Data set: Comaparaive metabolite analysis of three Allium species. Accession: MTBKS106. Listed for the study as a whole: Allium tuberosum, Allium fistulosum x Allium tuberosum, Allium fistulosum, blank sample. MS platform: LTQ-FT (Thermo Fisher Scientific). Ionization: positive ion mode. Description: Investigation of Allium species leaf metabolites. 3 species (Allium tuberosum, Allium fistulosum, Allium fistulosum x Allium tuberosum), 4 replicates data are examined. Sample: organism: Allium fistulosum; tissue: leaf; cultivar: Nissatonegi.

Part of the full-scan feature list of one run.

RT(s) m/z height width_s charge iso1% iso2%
616 294.264 2.2e4 61 - - -
616 810.447 1.1e4 19 2 94 -
618 249.206 2.9e4 20 - - -
618 377.041 2.5e4 217 - - -
618 198.185 1.3e4 11 - - -
620 470.107 1.7e4 32 - - -
620 555.174 1.3e4 159 - - -
620 332.978 1.0e4 32 - - -
626 350.053 2.1e4 47 - - -
626 308.019 1.7e4 28 - - -
628 193.554 2.6e4 43 - - -
628 465.127 1.6e4 21 - - -
628 630.190 1.4e4 15 - - -
628 207.159 1.2e4 105 - - -
630 266.233 3.5e4 11 - - -
630 454.040 2.1e4 36 - - -
630 1103.702 1.1e4 32 - - -
631 232.980 1.7e4 49 - - -
631 226.128 1.3e4 27 - - -
633 391.284 2.6e4 303 - - -
635 307.096 2.9e4 13 - - -
635 304.248 1.1e4 70 - - -
639 818.914 1.2e4 19 - - -
639 309.026 1.1e4 30 - - -
641 274.006 6.2e4 39 - - -
645 195.088 2.9e4 26 - - -
647 400.048 1.2e4 38 - - -
650 278.985 1.5e4 23 - - -
650 198.185 1.5e4 76 - - -
650 556.172 1.2e4 30 - - -
652 539.145 1.2e4 56 - - -
654 610.294 1.4e4 87 - - -
656 380.032 6.6e4 142 - - -
661 250.990 3.3e4 30 - - -
661 232.980 2.1e4 11 - - -
663 266.232 3.8e4 24 - - -
663 224.186 1.8e4 94 - - -
663 278.985 1.6e4 33 - - -
663 481.156 1.2e4 42 - - -
665 268.061 1.4e4 60 - - -
667 332.134 1.2e4 9 - - -
667 297.014 1.2e4 43 - - -
669 266.233 2.9e4 7 - - -
672 227.983 1.7e4 13 - - -
674 250.991 4.5e4 15 - - -
676 274.007 5.8e4 24 - - -
676 182.985 1.8e4 42 - - -
678 250.991 2.8e4 7 - - -
680 469.353 3.9e4 163 - - -
681 610.296 1.4e4 22 - - -
683 406.138 1.1e4 17 - - -
685 193.554 4.8e4 11 - - -
685 394.365 1.1e4 22 - - -
687 277.088 7.5e4 7 2 23 -
687 249.206 3.7e4 18 - - -
687 400.048 1.6e4 17 - - -
689 678.202 8.2e4 11 1 28 -
689 226.128 5.8e4 11 - - -
689 547.700 5.0e4 7 - - -
689 350.053 4.4e4 15 - - -
689 516.113 4.1e4 9 - - -
689 308.019 4.0e4 15 - - -
689 517.122 3.6e4 11 - - -
689 417.196 3.5e4 7 - - -
689 195.088 3.1e4 44 - - -
689 340.611 2.3e4 9 - - -
689 662.135 2.1e4 9 - - -
689 1146.752 2.0e4 22 1 56 -
689 256.575 1.9e4 11 - - -
689 604.129 1.9e4 11 - - -
691 277.088 6.7e4 8 2 26 -
691 193.554 4.8e4 13 - - -
691 209.102 3.8e4 13 - - -
691 636.156 3.4e4 11 - - -
691 309.027 2.3e4 13 - - -
691 810.433 2.0e4 13 - - -
691 656.225 1.6e4 71 - - -
692 428.061 2.8e4 9 - - -
692 208.082 1.9e4 13 - - -
692 454.040 1.6e4 21 - - -
692 241.074 1.5e4 22 - - -
692 190.071 1.5e4 11 - - -
694 306.998 1.9e4 9 - - -
694 540.946 1.2e4 11 - - -
696 193.554 2.1e4 13 - - -
696 236.184 1.5e4 8 - - -
698 224.012 3.7e4 17 - - -
698 812.418 1.4e4 22 - - -
700 224.186 1.6e4 20 - - -
700 278.985 1.2e4 14 - - -
704 611.167 2.2e4 127 - - -
705 208.064 2.4e4 19 - - -
705 294.264 2.4e4 62 - - -
707 249.206 3.6e4 23 - - -
709 227.983 2.1e4 18 - - -
709 268.061 1.7e4 101 - - -
709 406.138 1.6e4 38 - - -
711 232.980 2.0e4 51 - - -
711 182.985 1.6e4 26 - - -
711 540.945 1.3e4 17 - - -
712 224.012 3.8e4 50 - - -
716 306.999 4.2e4 36 - - -
716 556.172 1.5e4 23 - - -
716 224.185 1.4e4 10 - - -
718 195.088 2.8e4 22 - - -
718 241.074 1.7e4 14 - - -
718 190.071 1.4e4 11 - - -
719 324.207 1.4e4 34 - - -
721 227.983 2.1e4 13 - - -
721 182.045 2.0e4 8 - - -
721 278.985 1.5e4 30 - - -
721 818.410 1.3e4 17 - - -
723 208.064 6.3e4 8 - - -
724 249.207 3.2e4 12 - - -
724 182.081 2.5e4 6 - - -
726 470.357 1.4e4 47 - - -
726 1495.650 1.3e4 20 - - -
726 629.192 1.2e4 44 - - -
728 649.217 2.5e4 24 - - -
728 224.186 1.9e4 18 - - -
729 250.990 2.7e4 30 - - -
729 666.244 2.1e4 27 - - -
729 227.983 2.1e4 20 - - -
729 182.985 1.5e4 17 - - -
731 223.107 8.1e4 7 - - -
733 297.014 1.4e4 39 - - -
743 173.129 3.4e4 8 - - -
743 132.102 2.7e4 12 - - -
745 173.126 2.2e4 8 - - -
745 610.209 1.3e4 14 - - -
746 182.082 2.6e4 10 - - -
746 1352.913 1.9e4 14 - - -
748 227.983 2.1e4 12 - - -
750 249.206 4.0e4 25 - - -
750 182.985 1.6e4 11 - - -
751 224.012 5.2e4 11 - - -
751 195.087 2.4e4 12 - - -
751 582.206 1.8e4 39 - - -
751 315.093 1.4e4 13 - - -
753 666.244 7.1e4 7 - - -
753 469.353 3.8e4 15 - - -
755 818.410 1.3e4 13 - - -
755 610.293 1.1e4 32 - - -
757 266.232 4.1e4 18 - - -
757 306.998 3.0e4 16 - - -
757 294.264 2.8e4 13 - - -
757 198.185 1.8e4 34 - - -
757 224.186 1.4e4 13 - - -
757 538.147 1.4e4 7 - - -
757 1119.722 1.4e4 15 - - -
763 284.099 4.6e4 7 - - -
763 810.431 1.8e4 39 - - -
763 818.912 1.2e4 61 - - -
763 235.177 1.1e4 23 - - -
766 132.101 3.3e4 10 - - -
768 380.300 4.3e4 12 - - -
768 540.611 2.6e4 44 - - -
770 173.129 7.7e4 9 1 21 -
770 132.102 6.4e4 5 - - -
770 610.210 1.6e4 12 - - -
773 224.012 3.8e4 5 - - -
773 306.998 1.8e4 14 - - -
777 463.130 3.9e4 88 - - -
779 232.980 1.2e4 13 - - -
779 508.188 1.2e4 17 - - -
781 142.097 2.1e4 14 - - -
781 418.093 2.1e4 10 - - -
781 1495.648 1.4e4 32 - - -
781 629.192 1.2e4 23 - - -
783 224.012 4.9e4 21 - - -
785 796.270 4.1e4 14 1 31 -
785 297.100 2.1e4 14 - - -
787 781.259 7.9e4 14 1 35 -
787 798.286 6.5e4 16 1 29 -
787 265.085 5.1e4 14 - - -
787 282.154 1.8e4 12 - - -
787 232.980 1.7e4 20 - - -
789 811.435 1.1e4 10 - - -
791 391.284 2.3e4 86 - - -
792 179.037 1.6e4 11 - - -
796 319.988 1.8e4 9 - - -
798 306.998 5.2e4 14 - - -
798 537.148 4.0e4 123 1 28 -
798 208.082 1.3e4 5 - - -
798 312.165 1.3e4 7 - - -
800 320.030 1.2e4 32 - - -
801 609.299 1.2e4 63 - - -
803 380.032 5.6e4 40 - - -
803 315.093 1.1e4 52 - - -
805 779.244 2.0e4 20 - - -
805 610.293 1.3e4 71 - - -
809 294.264 2.1e4 56 - - -
811 224.012 5.7e4 24 - - -
811 272.011 1.2e4 51 - - -
812 236.164 1.4e4 38 - - -
812 613.164 1.2e4 15 - - -
814 266.232 4.2e4 7 - - -
814 249.206 3.2e4 20 - - -
814 278.985 2.3e4 18 - - -
814 224.185 1.8e4 45 - - -
